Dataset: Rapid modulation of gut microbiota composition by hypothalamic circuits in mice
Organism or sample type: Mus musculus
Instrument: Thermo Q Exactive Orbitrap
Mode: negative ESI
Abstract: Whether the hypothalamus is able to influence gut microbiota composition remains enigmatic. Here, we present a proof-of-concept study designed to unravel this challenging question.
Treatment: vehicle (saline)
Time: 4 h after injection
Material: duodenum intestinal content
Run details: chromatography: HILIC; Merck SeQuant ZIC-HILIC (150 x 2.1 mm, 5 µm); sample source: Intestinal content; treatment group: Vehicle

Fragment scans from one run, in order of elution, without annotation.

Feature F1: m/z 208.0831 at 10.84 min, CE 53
strong (>30%): 79.9577 124.0087
medium (5-30%): 91.9892 168.7915

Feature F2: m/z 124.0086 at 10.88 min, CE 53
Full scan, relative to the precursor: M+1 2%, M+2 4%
strong (>30%): 79.9577 124.0088

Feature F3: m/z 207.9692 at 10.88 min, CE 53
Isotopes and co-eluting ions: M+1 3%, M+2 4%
strong (>30%): 79.9578 124.0088

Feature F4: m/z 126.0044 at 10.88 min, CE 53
strong (>30%): 81.9536 126.0046
medium (5-30%): 81.9620 91.9924

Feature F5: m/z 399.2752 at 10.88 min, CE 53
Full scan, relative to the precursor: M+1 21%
strong (>30%): 54.4813 60.1524 80.4308 121.0343 150.7932 168.5300 209.9782 233.4532 392.2260

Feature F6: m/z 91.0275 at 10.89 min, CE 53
strong (>30%): 51.8753 52.7941 56.2933 57.2332 70.8153

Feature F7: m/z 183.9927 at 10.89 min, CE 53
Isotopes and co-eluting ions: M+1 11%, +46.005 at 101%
strong (>30%): 68.9959 69.9994
medium (5-30%): 62.0437 91.9925 112.9872 113.9904

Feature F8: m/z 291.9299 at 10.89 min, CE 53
strong (>30%): 79.9577 124.0090
weak (<5%): 51.2972 57.5091 66.5600 70.5711 79.8630 91.9913 266.4977

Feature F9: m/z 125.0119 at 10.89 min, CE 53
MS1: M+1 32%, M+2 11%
strong (>30%): 79.9577 80.9571
medium (5-30%): 125.0132
weak (<5%): 81.0275 98.9880

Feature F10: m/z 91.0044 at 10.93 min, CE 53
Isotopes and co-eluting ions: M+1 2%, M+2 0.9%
strong (>30%): 53.7344 58.6688 63.2509 78.0468 79.5768 84.8541

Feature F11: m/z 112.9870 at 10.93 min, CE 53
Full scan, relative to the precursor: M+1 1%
strong (>30%): 68.9958
medium (5-30%): 112.9871
weak (<5%): 91.9896

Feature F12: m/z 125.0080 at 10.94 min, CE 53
strong (>30%): 79.9577
medium (5-30%): 80.9572
weak (<5%): 80.9619

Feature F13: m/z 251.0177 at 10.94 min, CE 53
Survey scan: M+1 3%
strong (>30%): 79.9576 81.9534 124.0085 126.0044
weak (<5%): 91.9902

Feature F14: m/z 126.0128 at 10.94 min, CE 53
strong (>30%): 81.9536
medium (5-30%): 81.9612 126.0133

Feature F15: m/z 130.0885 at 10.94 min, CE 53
strong (>30%): 130.0889
medium (5-30%): 54.3844 65.0796

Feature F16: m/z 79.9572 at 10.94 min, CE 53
strong (>30%): 79.9578
medium (5-30%): 51.3350 54.0054 54.9356 56.2470 58.2268 62.5503 63.2654 64.9628 65.2746 66.0630 69.6294 70.3420 70.3579 74.6238 74.6936 74.7138 76.9215 77.2093 77.6000 78.0507 78.3989

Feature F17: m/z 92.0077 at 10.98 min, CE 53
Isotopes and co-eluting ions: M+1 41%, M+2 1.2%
strong (>30%): 54.7135 61.4758 71.3171 72.4836 86.0297

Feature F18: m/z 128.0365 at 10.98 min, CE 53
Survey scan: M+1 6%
strong (>30%): 91.9886 128.0368
medium (5-30%): 55.9252 83.9535 83.9580 109.9262 110.1374 126.0920

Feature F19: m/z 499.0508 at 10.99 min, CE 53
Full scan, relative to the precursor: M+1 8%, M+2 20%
strong (>30%): 79.9578 124.0088
weak (<5%): 91.9919 249.0232

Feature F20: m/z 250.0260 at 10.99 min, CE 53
strong (>30%): 79.9578
medium (5-30%): 80.9574 124.0087 125.0132
weak (<5%): 80.9617 91.9885 91.9935

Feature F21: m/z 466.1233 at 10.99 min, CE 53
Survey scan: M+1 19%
strong (>30%): 79.9577 124.0087
weak (<5%): 91.9891 466.1236

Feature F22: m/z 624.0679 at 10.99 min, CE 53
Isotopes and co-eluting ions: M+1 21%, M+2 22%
strong (>30%): 79.9577 124.0089
weak (<5%): 105.1160 148.0264 152.0820 219.2237 301.7163 413.8591 549.5548 601.5432

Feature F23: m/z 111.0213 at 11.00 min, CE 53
strong (>30%): 90.2836 91.9900 111.0213
medium (5-30%): 55.5186 62.5655 62.9192 64.5317 65.4216

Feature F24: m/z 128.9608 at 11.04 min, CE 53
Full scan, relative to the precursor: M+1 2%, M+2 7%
strong (>30%): 84.9437 91.9903
medium (5-30%): 51.5150 53.2193 53.7279 56.2460 56.2491 60.5584 62.3959 64.7280 65.8462 73.1293 74.6925 119.1194

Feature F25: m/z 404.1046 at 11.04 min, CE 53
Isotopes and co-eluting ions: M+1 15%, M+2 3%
strong (>30%): 61.9883

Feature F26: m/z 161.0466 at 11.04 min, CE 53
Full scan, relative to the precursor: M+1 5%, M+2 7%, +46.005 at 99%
strong (>30%): 59.0138 73.0298 86.7276 99.3968 101.0255

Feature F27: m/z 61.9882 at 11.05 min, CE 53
strong (>30%): 61.9883

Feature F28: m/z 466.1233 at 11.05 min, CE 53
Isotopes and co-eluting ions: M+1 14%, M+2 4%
strong (>30%): 79.9578
medium (5-30%): 91.9917 124.0088
weak (<5%): 80.9576 125.0129

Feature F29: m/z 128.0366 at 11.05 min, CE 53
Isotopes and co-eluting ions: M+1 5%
strong (>30%): 80.0986 82.9220 88.0408 91.9895 128.0371

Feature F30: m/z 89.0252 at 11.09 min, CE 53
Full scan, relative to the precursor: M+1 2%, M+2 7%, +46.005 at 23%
strong (>30%): 89.0252
weak (<5%): 65.3069 69.6334 71.0142 87.0093

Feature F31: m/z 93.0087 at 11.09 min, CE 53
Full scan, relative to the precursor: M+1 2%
strong (>30%): 65.0145 68.7798 72.3877 86.0100 93.0101

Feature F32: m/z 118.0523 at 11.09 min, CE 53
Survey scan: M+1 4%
strong (>30%): 72.0092 74.0250 118.0525
weak (<5%): 91.9896

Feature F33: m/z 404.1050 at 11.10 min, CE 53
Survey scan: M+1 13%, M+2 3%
strong (>30%): 61.9883
weak (<5%): 62.9853

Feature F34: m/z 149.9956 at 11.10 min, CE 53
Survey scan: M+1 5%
strong (>30%): 61.3178 63.8162 77.3813 80.4300 83.6313

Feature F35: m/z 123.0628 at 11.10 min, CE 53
strong (>30%): 75.0130 77.0288 123.0631
medium (5-30%): 83.0172 91.9931 98.9977

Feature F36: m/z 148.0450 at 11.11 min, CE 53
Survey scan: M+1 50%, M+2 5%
strong (>30%): 60.1826 67.9141 91.9920 106.5596 116.5000 118.8352 121.7979

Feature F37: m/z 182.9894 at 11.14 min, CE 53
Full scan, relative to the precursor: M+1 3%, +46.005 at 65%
strong (>30%): 68.9958
medium (5-30%): 112.9870

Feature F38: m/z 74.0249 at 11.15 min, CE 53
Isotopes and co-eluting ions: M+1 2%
strong (>30%): 74.0250

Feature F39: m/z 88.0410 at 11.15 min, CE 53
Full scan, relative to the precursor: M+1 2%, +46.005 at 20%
strong (>30%): 88.0410
weak (<5%): 69.4613

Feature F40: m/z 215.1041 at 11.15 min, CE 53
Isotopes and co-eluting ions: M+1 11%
strong (>30%): 171.0786
medium (5-30%): 74.0251 91.9930 125.0729 127.0889 153.0683 154.1995 195.1461 215.1048

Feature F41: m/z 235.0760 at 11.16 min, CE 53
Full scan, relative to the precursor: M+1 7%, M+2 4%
strong (>30%): 74.0250 91.9920 205.0658 217.2329 235.0770

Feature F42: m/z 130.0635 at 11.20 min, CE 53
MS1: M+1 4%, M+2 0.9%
strong (>30%): 88.0411

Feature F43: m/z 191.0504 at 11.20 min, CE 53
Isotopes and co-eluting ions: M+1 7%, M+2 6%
strong (>30%): 55.0061 85.0301 91.9931 96.1196 113.0735

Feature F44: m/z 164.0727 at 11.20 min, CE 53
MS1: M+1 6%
strong (>30%): 60.0555 72.0094 74.0253 75.1015 92.8646 118.0529 119.8346 147.0469 164.0734

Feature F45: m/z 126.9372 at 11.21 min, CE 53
strong (>30%): 82.9467
medium (5-30%): 74.0973 100.1030 102.4033 105.5439

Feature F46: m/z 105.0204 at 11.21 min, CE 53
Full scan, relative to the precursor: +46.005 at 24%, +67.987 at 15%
strong (>30%): 59.0137 105.0207
medium (5-30%): 72.9934 91.9918

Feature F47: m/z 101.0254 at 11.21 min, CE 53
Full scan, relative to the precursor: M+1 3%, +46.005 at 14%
strong (>30%): 53.1579 69.4721 71.0726 71.5197 80.4920 82.3363

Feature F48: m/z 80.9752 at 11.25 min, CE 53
strong (>30%): 79.1731

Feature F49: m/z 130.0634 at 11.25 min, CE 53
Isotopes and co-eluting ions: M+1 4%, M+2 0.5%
strong (>30%): 88.0411 89.0444
weak (<5%): 91.0728 91.9888 91.9938

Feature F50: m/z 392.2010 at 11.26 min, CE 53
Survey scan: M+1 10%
strong (>30%): 88.0411
medium (5-30%): 130.0637
weak (<5%): 91.9902 166.0387 350.3402

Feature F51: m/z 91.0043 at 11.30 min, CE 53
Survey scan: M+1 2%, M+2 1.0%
strong (>30%): 54.7844 87.4873

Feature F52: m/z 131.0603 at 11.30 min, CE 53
strong (>30%): 88.0411 89.0444
weak (<5%): 91.9911

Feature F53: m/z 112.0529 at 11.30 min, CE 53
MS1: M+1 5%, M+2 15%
strong (>30%): 112.0531
medium (5-30%): 64.1211 91.9915 97.0292 108.5540

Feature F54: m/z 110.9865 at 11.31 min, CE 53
strong (>30%): 78.9594

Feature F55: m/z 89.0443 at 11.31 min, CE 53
strong (>30%): 53.0614 53.9750 71.0139 79.0775

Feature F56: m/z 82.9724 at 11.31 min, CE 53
strong (>30%): 71.0945 73.0186

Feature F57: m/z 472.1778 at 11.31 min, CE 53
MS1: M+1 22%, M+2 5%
strong (>30%): 88.0412 91.9919
medium (5-30%): 59.0137 107.1354 207.7823 297.7015

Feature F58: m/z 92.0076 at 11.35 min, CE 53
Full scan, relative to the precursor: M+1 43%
strong (>30%): 50.6950 51.4991 57.2838 68.9745 80.1226

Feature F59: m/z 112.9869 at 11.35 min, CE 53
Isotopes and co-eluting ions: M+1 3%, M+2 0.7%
strong (>30%): 68.9959
weak (<5%): 80.9639 112.9869

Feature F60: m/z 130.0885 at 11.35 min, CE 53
strong (>30%): 88.0411

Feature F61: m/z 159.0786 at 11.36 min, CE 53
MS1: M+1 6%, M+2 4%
strong (>30%): 58.9547 70.9962 75.9698 88.0412 91.9888 91.9935 115.0892 135.9589 159.0786

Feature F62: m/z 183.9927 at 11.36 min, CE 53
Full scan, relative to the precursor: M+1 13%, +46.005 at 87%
strong (>30%): 68.9958 69.9996
medium (5-30%): 60.0330 68.9928 75.0125 91.9891 168.9144

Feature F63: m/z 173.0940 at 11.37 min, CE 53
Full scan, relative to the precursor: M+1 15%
strong (>30%): 50.7020 58.6027 66.3029 87.5714 88.2063 111.9374 154.9484
